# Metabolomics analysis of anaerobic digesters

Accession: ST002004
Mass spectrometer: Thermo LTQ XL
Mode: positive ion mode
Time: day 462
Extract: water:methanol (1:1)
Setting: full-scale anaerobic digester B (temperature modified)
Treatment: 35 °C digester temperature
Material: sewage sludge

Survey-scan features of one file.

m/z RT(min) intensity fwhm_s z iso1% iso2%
74.096 16.02 1.1e5 64 - - -
370.295 16.02 1.3e4 28 - - -
480.280 16.02 1.2e4 29 - - -
166.113 16.02 1.1e4 13 - - -
201.020 16.02 1.0e4 16 - - -
124.086 16.02 9.0e3 14 - - -
193.142 16.04 1.0e4 7 - - -
90.526 16.04 8.6e3 5 - - -
523.302 16.05 3.6e4 105 1 36 -
98.975 16.05 3.2e4 4 - - -
155.154 16.05 1.3e4 37 - - -
172.907 16.05 9.4e3 14 - - -
200.033 16.07 1.3e4 26 - - -
65.019 16.07 1.0e4 17 - - -
199.180 16.07 9.3e3 7 - - -
202.056 16.10 1.2e4 11 - - -
356.472 16.13 1.5e4 10 - - -
177.007 16.13 1.3e4 7 - - -
158.012 16.14 2.3e5 34 - - -
165.109 16.14 1.6e5 28 - - -
118.086 16.14 2.5e4 19 - - -
197.955 16.14 1.3e4 23 - - -
146.093 16.16 1.8e4 15 - - -
199.001 16.16 1.1e4 14 - - -
124.095 16.16 1.0e4 7 - - -
185.021 16.16 1.0e4 10 - - -
206.991 16.16 9.1e3 14 - - -
158.996 16.17 3.6e5 7 - - -
87.091 16.17 1.8e4 16 - - -
59.047 16.17 8.3e3 19 - - -
330.336 16.17 7.9e3 7 - - -
164.114 16.19 3.3e4 10 - - -
288.117 16.19 1.1e4 8 - - -
232.929 16.19 1.1e4 4 - - -
114.892 16.22 8.7e3 14 - - -
199.180 16.22 8.2e3 12 - - -
158.996 16.25 3.4e5 6 - - -
105.042 16.25 1.9e4 42 - - -
139.992 16.25 1.2e4 10 - - -
268.103 16.25 1.1e4 16 - - -
163.132 16.25 8.9e3 44 - - -
193.143 16.25 8.8e3 11 - - -
242.284 16.26 6.6e4 236 - - -
96.921 16.26 1.4e4 44 - - -
268.099 16.26 1.3e4 12 - - -
150.094 16.26 1.1e4 10 - - -
194.635 16.26 8.1e3 14 - - -
136.940 16.28 2.1e5 151 - - -
112.895 16.28 2.6e4 9 - - -
268.097 16.28 2.2e4 17 - - -
200.029 16.28 2.0e4 11 - - -
306.264 16.28 1.6e4 37 - - -
104.107 16.28 1.4e4 19 - - -
420.280 16.28 9.4e3 9 - - -
286.121 16.28 8.6e3 5 - - -
200.018 16.29 4.7e4 21 - - -
200.027 16.29 4.2e4 20 - - -
326.066 16.29 1.5e4 12 - - -
325.073 16.31 1.9e4 18 - - -
277.104 16.31 9.8e3 17 - - -
109.076 16.31 9.8e3 4 - - -
572.942 16.31 8.4e3 9 - - -
302.305 16.32 1.2e4 10 - - -
261.131 16.32 1.1e4 7 - - -
551.354 16.32 9.2e3 10 - - -
287.117 16.34 7.1e4 70 - - -
165.116 16.34 1.2e4 10 - - -
98.975 16.36 2.2e4 13 - - -
151.096 16.36 1.3e4 26 - - -
172.907 16.36 1.0e4 6 - - -
317.989 16.38 1.5e4 20 - - -
267.172 16.38 1.2e4 20 - - -
218.943 16.38 9.7e3 10 - - -
508.332 16.39 8.7e3 5 - - -
159.015 16.41 9.1e3 7 - - -
153.090 16.42 1.9e4 26 - - -
146.094 16.42 1.8e4 13 - - -
158.987 16.42 1.6e4 12 - - -
356.472 16.42 8.7e3 10 - - -
177.006 16.42 7.9e3 5 - - -
321.130 16.44 7.9e3 12 - - -
307.488 16.45 1.5e4 12 - - -
158.996 16.47 3.7e5 20 1 4 -
164.107 16.48 4.0e4 4 - - -
98.975 16.48 3.3e4 9 - - -
435.250 16.48 2.2e4 59 - - -
114.893 16.48 1.3e4 4 - - -
79.991 16.48 1.3e4 4 - - -
204.141 16.48 1.2e4 10 - - -
326.067 16.50 1.7e4 18 - - -
256.952 16.50 1.6e4 44 - - -
124.087 16.50 1.2e4 11 - - -
164.079 16.50 1.1e4 30 - - -
165.109 16.51 1.5e5 8 - - -
200.042 16.51 1.4e4 43 - - -
223.010 16.51 1.1e4 28 - - -
164.119 16.51 9.7e3 14 - - -
232.929 16.51 9.1e3 8 - - -
358.368 16.51 8.3e3 25 - - -
81.987 16.53 4.3e4 10 - - -
274.274 16.53 1.3e4 40 - - -
83.060 16.53 1.1e4 14 - - -
391.224 16.54 1.0e4 12 - - -
286.119 16.56 1.3e4 9 - - -
104.992 16.57 2.0e4 28 - - -
139.991 16.57 8.8e3 8 - - -
96.921 16.59 1.3e4 25 - - -
158.985 16.60 1.9e4 12 - - -
241.529 16.60 1.4e4 11 - - -
391.284 16.60 1.2e4 61 - - -
568.332 16.60 1.1e4 27 - - -
66.149 16.60 1.1e4 240 - - -
167.963 16.60 9.7e3 5 - - -
166.114 16.60 9.2e3 31 - - -
87.091 16.62 7.8e4 40 - - -
81.988 16.62 5.0e4 15 - - -
117.113 16.62 1.4e4 5 - - -
200.105 16.62 9.4e3 5 - - -
256.947 16.62 9.0e3 5 - - -
218.974 16.62 8.0e3 26 - - -
98.975 16.63 2.8e4 17 - - -
165.050 16.63 8.0e3 8 - - -
164.104 16.65 1.9e4 19 - - -
199.001 16.65 9.4e3 25 - - -
261.047 16.65 9.0e3 11 - - -
176.139 16.66 2.9e4 48 - - -
158.982 16.66 1.3e4 34 - - -
114.893 16.66 1.0e4 7 - - -
200.019 16.68 2.1e4 4 - - -
158.012 16.69 1.3e5 4 1 5 -
164.106 16.69 5.1e4 11 - - -
118.086 16.69 4.5e4 20 - - -
59.061 16.69 2.6e4 4 - - -
59.061 16.69 2.4e4 6 - - -
204.995 16.69 2.1e4 70 - - -
218.996 16.69 2.1e4 14 - - -
104.107 16.69 1.5e4 28 - - -
277.104 16.69 1.0e4 15 - - -
194.634 16.69 1.0e4 28 - - -
163.133 16.69 9.1e3 7 - - -
146.094 16.71 1.7e4 14 - - -
96.922 16.71 9.4e3 8 - - -
61.047 16.72 1.6e4 28 - - -
411.321 16.72 8.2e3 9 - - -
165.050 16.75 1.1e4 5 - - -
118.086 16.77 3.6e4 73 - - -
163.968 16.77 2.7e4 17 - - -
256.954 16.77 1.2e4 15 - - -
164.100 16.77 8.7e3 18 - - -
200.018 16.78 2.6e4 28 - - -
204.141 16.78 1.4e4 36 - - -
286.108 16.78 1.1e4 6 - - -
139.987 16.78 1.0e4 4 - - -
223.006 16.78 8.9e3 11 - - -
98.000 16.78 8.3e3 13 - - -
185.021 16.78 7.9e3 7 - - -
158.012 16.80 1.8e5 53 - - -
120.966 16.80 6.4e4 86 - - -
104.107 16.80 1.2e4 12 - - -
158.987 16.81 2.0e4 4 - - -
158.985 16.81 1.7e4 6 - - -
288.117 16.81 1.4e4 6 - - -
256.947 16.81 1.3e4 5 - - -
277.477 16.81 1.2e4 9 - - -
83.060 16.81 1.0e4 21 - - -
261.047 16.81 9.8e3 4 - - -
309.098 16.81 8.5e3 10 - - -
82.970 16.81 8.5e3 30 - - -
200.027 16.82 3.0e4 22 - - -
458.347 16.82 2.9e4 15 - - -
104.992 16.82 2.5e4 23 - - -
474.975 16.82 1.5e4 13 - - -
150.094 16.82 1.1e4 12 - - -
191.022 16.82 1.0e4 25 - - -
124.086 16.82 9.0e3 27 - - -
177.007 16.82 8.6e3 10 - - -
105.042 16.84 1.6e4 20 - - -
207.159 16.84 1.3e4 12 - - -
568.331 16.84 1.2e4 11 - - -
420.280 16.84 1.1e4 8 - - -
242.087 16.84 8.6e3 20 - - -
109.076 16.84 8.3e3 20 - - -
60.057 16.87 1.1e4 71 - - -
480.279 16.87 9.0e3 9 - - -
155.154 16.88 1.2e4 36 - - -
165.050 16.88 8.9e3 10 - - -
197.956 16.90 1.1e4 13 - - -
139.990 16.90 9.8e3 31 - - -
256.939 16.91 1.2e4 48 - - -
298.994 16.91 1.2e4 19 - - -
159.999 16.91 1.2e4 12 - - -
163.132 16.91 9.0e3 7 - - -
183.047 16.93 1.5e4 19 - - -
104.107 16.94 1.6e4 45 - - -
165.965 16.94 1.5e4 39 - - -
435.253 16.94 1.1e4 8 - - -
193.143 16.94 8.5e3 10 - - -
391.224 16.94 8.3e3 4 - - -
59.047 16.97 1.0e4 97 - - -
59.073 16.97 1.0e4 128 - - -
